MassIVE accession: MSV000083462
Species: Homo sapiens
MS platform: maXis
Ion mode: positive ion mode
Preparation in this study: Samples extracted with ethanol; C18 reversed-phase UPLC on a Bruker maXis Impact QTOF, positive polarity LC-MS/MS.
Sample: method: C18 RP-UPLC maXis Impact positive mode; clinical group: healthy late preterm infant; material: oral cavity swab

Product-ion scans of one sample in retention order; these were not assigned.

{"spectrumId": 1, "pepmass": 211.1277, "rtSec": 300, "msms": [[77.0385, 8], [79.0532, 8], [81.0320, 5], [81.0687, 5], [83.0476, 8], [91.0532, 9], [93.0680, 4], [95.0464, 18], [95.0830, 5], [105.0317, 100], [105.0685, 8], [106.0351, 7], [107.0846, 4], [133.0974, 3], [147.1141, 3], [149.0564, 49], [150.0585, 5], [157.0971, 3]]}

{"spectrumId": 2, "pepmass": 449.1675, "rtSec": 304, "msms": [[81.0690, 3], [93.0687, 3], [97.0995, 4], [125.0927, 8], [139.1094, 7], [171.0973, 3], [189.1086, 5], [203.1223, 6], [227.1234, 5], [233.0722, 3], [241.1365, 4], [245.1317, 8], [259.1484, 9], [278.1646, 4], [333.0880, 24], [334.0884, 6], [447.2255, 9], [449.1666, 100]]}

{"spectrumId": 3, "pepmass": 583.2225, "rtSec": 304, "msms": [[143.0812, 23], [159.1130, 14], [201.1228, 32], [267.1502, 11], [283.1226, 9], [343.1454, 16], [367.1726, 10], [387.1937, 9], [403.1643, 30], [404.1676, 10], [463.1816, 58], [464.1871, 9], [523.2021, 100], [524.2045, 24], [580.3421, 12], [581.2808, 11], [581.3458, 17], [583.2222, 93]]}

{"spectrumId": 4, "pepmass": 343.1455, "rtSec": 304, "msms": [[81.0688, 4], [105.0312, 96], [106.0339, 8], [109.0984, 5], [121.0979, 9], [125.0914, 5], [133.0997, 4], [137.0953, 5], [145.0982, 6], [147.1108, 5], [149.0568, 5], [149.0922, 6], [163.0714, 100], [163.1082, 5], [164.0745, 12], [197.0071, 5], [229.0715, 5], [247.0829, 9]]}

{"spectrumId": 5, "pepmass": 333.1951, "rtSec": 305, "msms": [[105.0312, 27], [106.0354, 3], [149.0561, 100], [150.0593, 12], [215.0172, 3], [333.1941, 8]]}

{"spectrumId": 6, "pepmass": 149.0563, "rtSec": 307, "msms": [[77.0374, 21], [78.0411, 3], [95.0474, 23], [96.0517, 3], [105.0330, 100], [106.0379, 7], [124.0123, 3], [149.0561, 17]]}

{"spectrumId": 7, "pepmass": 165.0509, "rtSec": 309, "msms": [[77.0374, 12], [84.9572, 4], [95.0462, 25], [105.0310, 69], [111.0426, 4], [121.0263, 100], [122.0284, 4], [124.0838, 6], [165.0500, 8]]}

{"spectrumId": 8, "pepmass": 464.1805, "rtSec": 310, "msms": [[105.0305, 17], [123.0762, 7], [149.0208, 30], [149.0562, 100], [150.0598, 15], [155.1050, 6], [161.0915, 10], [193.0806, 8], [233.0708, 8], [247.0796, 8], [251.1197, 6], [261.1002, 10], [369.1861, 9], [387.2004, 18], [461.2397, 19], [461.3262, 8], [462.2497, 10], [462.3120, 7]]}

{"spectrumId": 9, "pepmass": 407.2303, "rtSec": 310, "msms": [[93.0652, 4], [95.0834, 4], [105.0337, 5], [107.0842, 4], [125.0913, 5], [133.0990, 6], [147.1135, 6], [149.0552, 7], [149.0945, 5], [163.1092, 4], [215.0167, 6], [229.0738, 4], [237.0927, 8], [247.0837, 4], [351.1749, 4], [387.1987, 10], [405.2135, 31], [407.2306, 100]]}

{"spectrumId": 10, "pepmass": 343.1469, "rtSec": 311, "msms": [[93.0676, 5], [95.0840, 5], [105.0314, 100], [106.0365, 4], [109.0994, 5], [119.0806, 5], [121.1013, 4], [123.0776, 6], [125.0946, 4], [137.0925, 4], [153.0846, 4], [163.0719, 82], [164.0751, 13], [177.1232, 4], [183.1703, 6], [240.2268, 62], [241.2285, 9], [247.0789, 11]]}

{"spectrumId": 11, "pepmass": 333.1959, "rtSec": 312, "msms": [[81.0697, 2], [95.0850, 2], [105.0311, 27], [106.0343, 2], [133.0974, 2], [149.0564, 100], [150.0600, 9], [165.0516, 2], [215.0178, 3], [333.1956, 15]]}

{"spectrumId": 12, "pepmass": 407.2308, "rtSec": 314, "msms": [[105.0299, 7], [133.0974, 5], [135.0794, 5], [137.0549, 6], [149.0590, 6], [151.1078, 6], [159.1149, 4], [163.1087, 7], [215.0224, 5], [239.1674, 8], [247.0797, 5], [259.0813, 4], [263.0748, 5], [349.1443, 9], [369.1913, 7], [405.1692, 7], [405.2169, 27], [407.2318, 100]]}

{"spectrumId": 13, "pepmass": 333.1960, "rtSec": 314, "msms": [[95.0837, 2], [105.0313, 31], [106.0344, 2], [121.0251, 22], [121.0981, 2], [122.0293, 2], [149.0563, 100], [149.0926, 3], [150.0594, 10], [165.0508, 47], [166.0544, 5], [333.1974, 2]]}

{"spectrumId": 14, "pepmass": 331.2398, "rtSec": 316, "msms": [[81.0692, 5], [95.0837, 9], [97.0989, 18], [105.0313, 34], [107.0836, 10], [109.0978, 5], [121.0257, 16], [121.0982, 7], [125.0935, 30], [133.0982, 5], [139.1073, 4], [149.0564, 100], [149.0930, 5], [150.0603, 11], [153.0882, 7], [165.0515, 28], [171.0979, 12], [189.1082, 12]]}

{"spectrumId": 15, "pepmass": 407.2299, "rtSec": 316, "msms": [[105.0318, 17], [107.0848, 8], [125.0920, 9], [133.0975, 10], [149.0552, 10], [149.0915, 8], [163.1068, 7], [227.0546, 17], [227.1272, 10], [245.0648, 26], [263.0734, 34], [349.1378, 7], [365.1574, 8], [369.1511, 9], [387.1599, 39], [405.2132, 44], [405.2615, 9], [407.2303, 100]]}

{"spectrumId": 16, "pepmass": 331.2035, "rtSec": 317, "msms": [[79.0526, 5], [81.0688, 8], [83.0839, 15], [93.0690, 6], [97.0990, 41], [105.0308, 25], [107.0831, 19], [109.0979, 5], [125.0932, 60], [126.0968, 5], [135.0774, 6], [143.1028, 6], [149.0566, 100], [150.0594, 14], [153.0878, 20], [165.0507, 5], [171.0982, 11], [189.1074, 22]]}

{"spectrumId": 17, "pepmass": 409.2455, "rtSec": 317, "msms": [[99.0773, 3], [105.0320, 2], [107.0814, 3], [109.0995, 3], [135.1110, 2], [147.1135, 3], [149.0556, 3], [149.0920, 3], [181.0808, 3], [181.1154, 2], [245.0647, 7], [259.0575, 3], [263.0746, 16], [387.1128, 2], [387.1581, 10], [407.1940, 3], [407.2328, 18], [409.2468, 100]]}

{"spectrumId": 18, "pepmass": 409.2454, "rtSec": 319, "msms": [[93.0675, 4], [109.1006, 4], [149.0207, 4], [149.0541, 4], [149.0930, 3], [189.1217, 3], [217.0732, 4], [239.1667, 4], [245.0585, 4], [247.0729, 4], [333.1610, 5], [349.1451, 4], [369.1924, 3], [383.1626, 5], [387.1604, 3], [407.1920, 5], [407.2290, 35], [409.2452, 100]]}

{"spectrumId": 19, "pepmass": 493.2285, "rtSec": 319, "msms": [[95.0834, 6], [111.0782, 4], [135.0765, 6], [149.0930, 4], [153.0916, 4], [163.0721, 5], [167.0647, 7], [227.1221, 5], [249.1045, 5], [261.1032, 5], [285.0576, 5], [305.1270, 6], [333.1958, 5], [490.2507, 4], [490.3339, 4], [491.2484, 23], [491.2820, 22], [493.2275, 100]]}

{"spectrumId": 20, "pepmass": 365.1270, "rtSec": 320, "msms": [[91.0517, 5], [95.0483, 7], [95.0831, 6], [105.0684, 9], [107.0801, 9], [135.0792, 7], [137.0936, 6], [139.0728, 7], [149.0565, 8], [153.0868, 6], [163.1066, 13], [193.1204, 10], [215.0158, 6], [243.0944, 8], [303.1506, 6], [321.1915, 5], [363.2090, 17], [365.1299, 100]]}

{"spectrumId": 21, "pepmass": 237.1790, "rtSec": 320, "msms": [[77.0371, 4], [81.0696, 4], [91.0565, 7], [93.0688, 4], [95.0458, 12], [95.0817, 5], [105.0314, 100], [105.0678, 4], [106.0320, 4], [107.0811, 7], [109.0623, 7], [109.0996, 7], [123.0405, 5], [127.1085, 6], [133.0968, 4], [149.0087, 5], [151.1057, 9], [163.0713, 17]]}

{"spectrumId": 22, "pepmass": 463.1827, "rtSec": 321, "msms": [[105.0315, 3], [107.0807, 2], [133.0979, 3], [149.0563, 3], [149.0938, 2], [150.0565, 2], [175.1095, 2], [233.0751, 5], [245.1322, 2], [247.0760, 2], [249.1414, 2], [347.1005, 25], [348.1042, 6], [349.1123, 2], [369.1874, 2], [371.1983, 2], [461.2406, 6], [463.1828, 100]]}

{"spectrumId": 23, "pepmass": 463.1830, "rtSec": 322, "msms": [[121.0974, 2], [125.0926, 2], [135.1170, 3], [149.0538, 2], [203.1227, 2], [227.1219, 4], [233.0712, 4], [243.0793, 5], [255.1533, 2], [261.1051, 3], [273.1619, 2], [285.0981, 2], [341.1451, 2], [347.1024, 21], [348.1066, 3], [443.2553, 3], [461.2430, 8], [463.1823, 100]]}

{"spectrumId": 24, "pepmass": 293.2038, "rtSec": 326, "msms": [[79.0526, 23], [81.0687, 17], [91.0520, 15], [93.0683, 28], [95.0469, 37], [105.0670, 22], [107.0465, 100], [107.0830, 28], [119.0821, 17], [121.0986, 15], [125.0922, 15], [131.0823, 19], [133.0981, 17], [137.0925, 14], [149.0923, 65], [151.1075, 22], [163.1074, 20], [275.1945, 19]]}

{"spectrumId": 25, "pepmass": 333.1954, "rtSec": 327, "msms": [[93.0683, 2], [95.0835, 3], [105.0316, 25], [109.0988, 3], [135.1147, 2], [149.0135, 2], [149.0559, 100], [150.0584, 10], [215.0195, 2], [331.1814, 4], [333.1949, 11]]}

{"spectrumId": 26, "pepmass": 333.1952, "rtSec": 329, "msms": [[81.0681, 3], [93.0679, 5], [95.0836, 7], [105.0310, 27], [106.0355, 4], [107.0824, 3], [109.0994, 5], [121.0993, 5], [135.1127, 3], [149.0561, 100], [150.0592, 11], [153.0881, 3], [155.1038, 3], [173.1153, 3], [197.0088, 4], [247.0813, 3], [331.1730, 3], [333.1939, 5]]}

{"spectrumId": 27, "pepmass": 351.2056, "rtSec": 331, "msms": [[79.0529, 21], [81.0680, 34], [91.0515, 19], [93.0674, 27], [95.0834, 35], [105.0676, 43], [107.0832, 45], [109.0978, 20], [119.0822, 51], [133.0979, 34], [135.1132, 21], [147.1119, 45], [149.1282, 19], [151.1085, 22], [161.1283, 51], [277.2128, 24], [349.1905, 25], [351.2042, 100]]}

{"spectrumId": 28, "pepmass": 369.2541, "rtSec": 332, "msms": [[81.0686, 36], [93.0670, 19], [95.0830, 20], [105.0678, 18], [107.0830, 19], [109.0985, 100], [119.0825, 17], [133.0970, 19], [149.1289, 19], [151.1079, 31], [155.1012, 25], [161.1285, 15], [173.1127, 28], [177.1217, 16], [229.1377, 95], [269.1675, 23], [277.2076, 20], [367.1698, 17]]}

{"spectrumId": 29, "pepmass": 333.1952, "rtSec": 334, "msms": [[81.0694, 3], [83.0838, 3], [105.0308, 21], [107.0841, 4], [109.0987, 7], [125.0931, 5], [133.0976, 13], [135.1133, 3], [149.0562, 100], [150.0583, 13], [151.1068, 12], [161.0930, 3], [189.1078, 4], [197.0079, 3], [215.0159, 4], [245.0627, 2], [331.1816, 4], [333.1953, 6]]}

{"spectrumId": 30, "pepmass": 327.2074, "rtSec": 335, "msms": [[79.0534, 15], [81.0681, 29], [93.0678, 15], [95.0833, 25], [97.0991, 14], [105.0669, 21], [109.0994, 18], [119.0825, 25], [121.0980, 17], [125.0930, 24], [131.0819, 18], [133.0976, 18], [137.0930, 34], [149.0931, 32], [151.0715, 100], [152.0755, 14], [161.1268, 14], [179.1018, 24]]}
